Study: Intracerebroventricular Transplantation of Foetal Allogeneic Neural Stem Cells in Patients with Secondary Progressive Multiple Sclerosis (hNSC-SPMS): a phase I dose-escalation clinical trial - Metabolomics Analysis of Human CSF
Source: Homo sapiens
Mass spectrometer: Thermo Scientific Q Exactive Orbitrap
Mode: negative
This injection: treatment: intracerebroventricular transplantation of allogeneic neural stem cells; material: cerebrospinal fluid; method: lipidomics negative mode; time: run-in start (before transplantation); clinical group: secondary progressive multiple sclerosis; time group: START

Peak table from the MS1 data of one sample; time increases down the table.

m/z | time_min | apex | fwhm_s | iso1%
150.8857 | 0.26 | 1.2e6 | 10 | -
514.8108 | 0.26 | 1.1e6 | 9 | -
374.8490 | 0.26 | 1.1e6 | 8 | -
212.8391 | 0.26 | 1.0e6 | 7 | -
490.7664 | 0.26 | 9.8e5 | 9 | -
456.8522 | 0.26 | 7.7e5 | 9 | -
350.8045 | 0.26 | 7.6e5 | 9 | -
572.7696 | 0.26 | 7.5e5 | 9 | -
492.7635 | 0.26 | 7.5e5 | 9 | -
372.8519 | 0.26 | 7.5e5 | 9 | -
466.7217 | 0.26 | 7.4e5 | 7 | -
468.7188 | 0.26 | 7.3e5 | 7 | -
516.8077 | 0.26 | 7.2e5 | 8 | -
608.6812 | 0.26 | 6.6e5 | 6 | -
630.7285 | 0.26 | 6.6e5 | 8 | -
454.8552 | 0.26 | 6.5e5 | 8 | -
574.7668 | 0.26 | 6.2e5 | 8 | -
512.8137 | 0.26 | 6.2e5 | 9 | -
606.6839 | 0.26 | 6.1e5 | 6 | -
550.7223 | 0.26 | 6.1e5 | 7 | -
548.7251 | 0.26 | 6.0e5 | 7 | -
203.0201 | 0.26 | 5.8e5 | 10 | -
584.6364 | 0.26 | 5.8e5 | 7 | -
632.7257 | 0.26 | 5.6e5 | 8 | -
432.8076 | 0.26 | 5.5e5 | 9 | -
526.6775 | 0.26 | 5.4e5 | 7 | -
582.6394 | 0.26 | 5.0e5 | 6 | -
586.6336 | 0.26 | 4.9e5 | 6 | -
488.7695 | 0.26 | 4.9e5 | 9 | -
594.8173 | 0.26 | 4.9e5 | 8 | -
656.7702 | 0.26 | 4.9e5 | 8 | -
352.8015 | 0.26 | 4.9e5 | 9 | -
524.6805 | 0.26 | 4.8e5 | 7 | -
376.8460 | 0.26 | 4.8e5 | 8 | -
598.8113 | 0.26 | 4.7e5 | 8 | -
348.8074 | 0.26 | 4.6e5 | 9 | -
458.8492 | 0.26 | 4.0e5 | 8 | -
154.8798 | 0.26 | 4.0e5 | 9 | -
430.8105 | 0.26 | 4.0e5 | 8 | -
610.6779 | 0.26 | 3.9e5 | 6 | -
296.8398 | 0.26 | 3.8e5 | 9 | -
570.7724 | 0.26 | 3.7e5 | 8 | 57
400.8902 | 0.26 | 3.7e5 | 9 | -
322.8564 | 0.26 | 3.6e5 | 7 | -
148.9792 | 0.26 | 3.4e5 | 9 | -
464.7246 | 0.26 | 3.4e5 | 6 | -
408.7631 | 0.26 | 3.3e5 | 9 | -
434.8047 | 0.26 | 3.3e5 | 8 | -
528.6749 | 0.26 | 3.2e5 | 6 | -
714.7294 | 0.26 | 3.2e5 | 8 | -
494.7608 | 0.26 | 3.1e5 | 9 | -
546.7281 | 0.26 | 2.9e5 | 6 | -
552.7195 | 0.26 | 2.9e5 | 8 | -
192.9881 | 0.26 | 2.8e5 | 9 | -
690.6847 | 0.26 | 2.8e5 | 6 | -
410.7602 | 0.26 | 2.7e5 | 7 | -
576.7643 | 0.26 | 2.6e5 | 8 | -
688.6873 | 0.26 | 2.6e5 | 6 | -
320.8593 | 0.26 | 2.6e5 | 7 | -
628.7313 | 0.26 | 2.6e5 | 6 | -
368.9483 | 0.26 | 2.6e5 | 8 | -
344.9038 | 0.26 | 2.4e5 | 6 | -
588.6310 | 0.26 | 2.3e5 | 6 | -
548.6421 | 0.26 | 2.2e5 | 6 | -
666.6402 | 0.26 | 2.2e5 | 6 | -
346.9007 | 0.26 | 2.2e5 | 8 | -
550.6389 | 0.26 | 2.1e5 | 8 | -
542.6256 | 0.26 | 2.1e5 | 5 | -
576.5658 | 0.26 | 2.0e5 | 6 | -
604.6868 | 0.26 | 2.0e5 | 6 | -
664.6428 | 0.26 | 1.9e5 | 5 | -
160.9979 | 0.26 | 1.8e5 | 8 | -
406.7659 | 0.26 | 1.8e5 | 5 | -
612.6756 | 0.26 | 1.7e5 | 6 | -
205.0172 | 0.26 | 1.7e5 | 10 | -
286.9452 | 0.26 | 1.7e5 | 6 | -
310.9898 | 0.26 | 1.7e5 | 9 | -
692.6822 | 0.26 | 1.7e5 | 6 | -
644.5925 | 0.26 | 1.6e5 | 5 | -
324.8533 | 0.26 | 1.6e5 | 5 | -
552.6366 | 0.26 | 1.6e5 | 5 | -
370.9453 | 0.26 | 1.6e5 | 6 | -
818.4685 | 0.26 | 1.5e5 | 5 | -
642.5951 | 0.26 | 1.5e5 | 5 | -
580.6415 | 0.26 | 1.5e5 | 6 | -
426.7084 | 0.26 | 1.5e5 | 5 | -
820.4660 | 0.26 | 1.5e5 | 5 | -
530.6727 | 0.26 | 1.5e5 | 8 | -
354.7986 | 0.26 | 1.4e5 | 6 | -
608.5978 | 0.26 | 1.4e5 | 5 | -
716.7269 | 0.26 | 1.4e5 | 6 | -
262.9006 | 0.26 | 1.4e5 | 5 | -
412.7573 | 0.26 | 1.4e5 | 5 | -
482.6701 | 0.26 | 1.3e5 | 5 | -
724.5986 | 0.26 | 1.3e5 | 5 | -
472.7130 | 0.26 | 1.3e5 | 6 | -
748.6435 | 0.26 | 1.3e5 | 5 | -
772.6873 | 0.26 | 1.3e5 | 6 | -
302.8746 | 0.26 | 1.3e5 | 6 | -
516.6098 | 0.26 | 1.3e5 | 6 | -
842.5133 | 0.26 | 1.3e5 | 5 | -
215.0326 | 0.28 | 1.0e7 | 10 | 7
338.9377 | 0.28 | 3.5e6 | 10 | 7
314.8934 | 0.28 | 3.4e6 | 9 | 5
256.9345 | 0.28 | 2.1e6 | 9 | 4
420.9410 | 0.28 | 1.8e6 | 10 | 9
234.8868 | 0.28 | 1.4e6 | 9 | -
396.8963 | 0.28 | 1.3e6 | 9 | -
398.8933 | 0.28 | 1.3e6 | 9 | -
146.9821 | 0.28 | 1.1e6 | 9 | -
318.8873 | 0.28 | 1.0e6 | 10 | -
538.8554 | 0.28 | 9.9e5 | 9 | 11
478.8996 | 0.28 | 9.8e5 | 9 | -
480.8965 | 0.28 | 9.3e5 | 9 | -
536.8584 | 0.28 | 8.8e5 | 8 | -
596.8143 | 0.28 | 7.6e5 | 8 | -
620.8587 | 0.28 | 6.4e5 | 9 | -
654.7731 | 0.28 | 6.2e5 | 8 | -
250.8350 | 0.28 | 5.7e5 | 9 | -
678.8175 | 0.28 | 5.5e5 | 8 | -
174.9303 | 0.28 | 5.2e5 | 9 | -
618.8618 | 0.28 | 5.1e5 | 9 | -
236.8838 | 0.28 | 4.5e5 | 9 | -
497.0935 | 0.28 | 4.5e5 | 10 | 43
248.8380 | 0.28 | 4.3e5 | 9 | -
702.8623 | 0.28 | 4.1e5 | 9 | -
342.9316 | 0.28 | 3.9e5 | 10 | -
680.8148 | 0.28 | 3.8e5 | 8 | -
676.8206 | 0.28 | 3.6e5 | 8 | -
176.9274 | 0.28 | 3.6e5 | 10 | -
700.8651 | 0.28 | 3.5e5 | 9 | -
712.7320 | 0.28 | 3.3e5 | 8 | -
634.7229 | 0.28 | 3.2e5 | 8 | -
622.8560 | 0.28 | 3.2e5 | 9 | -
736.7765 | 0.28 | 3.1e5 | 8 | -
652.7760 | 0.28 | 3.0e5 | 8 | -
482.8935 | 0.28 | 3.0e5 | 9 | -
760.8210 | 0.28 | 2.8e5 | 9 | -
252.8321 | 0.28 | 2.6e5 | 9 | -
564.8971 | 0.28 | 2.6e5 | 9 | -
260.9287 | 0.28 | 2.5e5 | 9 | -
518.8055 | 0.28 | 2.5e5 | 8 | -
738.7736 | 0.28 | 2.3e5 | 8 | -
574.6834 | 0.28 | 2.3e5 | 6 | -
598.7284 | 0.28 | 2.3e5 | 6 | -
472.8001 | 0.28 | 2.2e5 | 6 | -
538.7722 | 0.28 | 2.2e5 | 8 | -
658.7678 | 0.28 | 2.2e5 | 8 | -
424.9346 | 0.28 | 2.1e5 | 10 | -
572.6865 | 0.28 | 2.1e5 | 8 | -
392.9930 | 0.28 | 2.0e5 | 9 | -
600.8096 | 0.28 | 1.9e5 | 9 | -
217.0479 | 0.28 | 1.8e5 | 9 | -
324.9221 | 0.28 | 1.8e5 | 9 | -
646.9009 | 0.28 | 1.7e5 | 8 | -
734.7793 | 0.28 | 1.7e5 | 8 | -
474.7972 | 0.28 | 1.6e5 | 6 | -
448.7559 | 0.28 | 1.5e5 | 6 | -
632.6421 | 0.28 | 1.5e5 | 6 | -
758.8242 | 0.28 | 1.5e5 | 9 | -
554.8038 | 0.28 | 1.5e5 | 6 | -
594.7341 | 0.28 | 1.5e5 | 8 | -
300.8775 | 0.28 | 1.4e5 | 6 | -
656.6871 | 0.28 | 1.4e5 | 5 | -
554.7179 | 0.28 | 1.4e5 | 6 | -
794.7348 | 0.28 | 1.4e5 | 6 | -
474.9961 | 0.28 | 1.4e5 | 9 | -
654.6901 | 0.28 | 1.4e5 | 6 | -
540.7694 | 0.28 | 1.4e5 | 8 | -
450.9516 | 0.28 | 1.4e5 | 6 | -
424.7115 | 0.28 | 1.4e5 | 5 | -
636.7209 | 0.28 | 1.3e5 | 6 | -
682.8136 | 0.28 | 1.3e5 | 9 | -
470.8024 | 0.28 | 1.3e5 | 6 | -
450.7531 | 0.28 | 1.3e5 | 5 | -
412.8443 | 0.28 | 1.3e5 | 6 | -
280.9790 | 0.30 | 3.4e6 | 12 | 6
502.9443 | 0.30 | 1.3e6 | 10 | 11
198.9751 | 0.30 | 1.2e6 | 11 | -
269.0883 | 0.30 | 1.0e6 | 5 | -
584.9474 | 0.30 | 9.4e5 | 11 | 16
560.9029 | 0.30 | 9.1e5 | 9 | 14
179.0555 | 0.30 | 8.8e5 | 8 | -
296.9271 | 0.30 | 8.1e5 | 9 | -
272.8827 | 0.30 | 5.8e5 | 9 | -
298.9241 | 0.30 | 5.7e5 | 9 | -
274.8798 | 0.30 | 5.5e5 | 8 | -
644.9033 | 0.30 | 5.1e5 | 10 | -
642.9063 | 0.30 | 5.0e5 | 10 | -
378.9303 | 0.30 | 4.6e5 | 10 | -
200.9722 | 0.30 | 4.1e5 | 11 | -
380.9272 | 0.30 | 3.3e5 | 10 | -
644.8203 | 0.30 | 3.2e5 | 8 | -
438.8860 | 0.30 | 3.2e5 | 8 | -
462.9305 | 0.30 | 3.1e5 | 8 | -
201.0379 | 0.30 | 3.1e5 | 5 | -
620.7755 | 0.30 | 3.1e5 | 8 | -
596.7311 | 0.30 | 3.1e5 | 8 | -
562.8165 | 0.30 | 2.9e5 | 9 | -
726.9069 | 0.30 | 2.9e5 | 10 | -
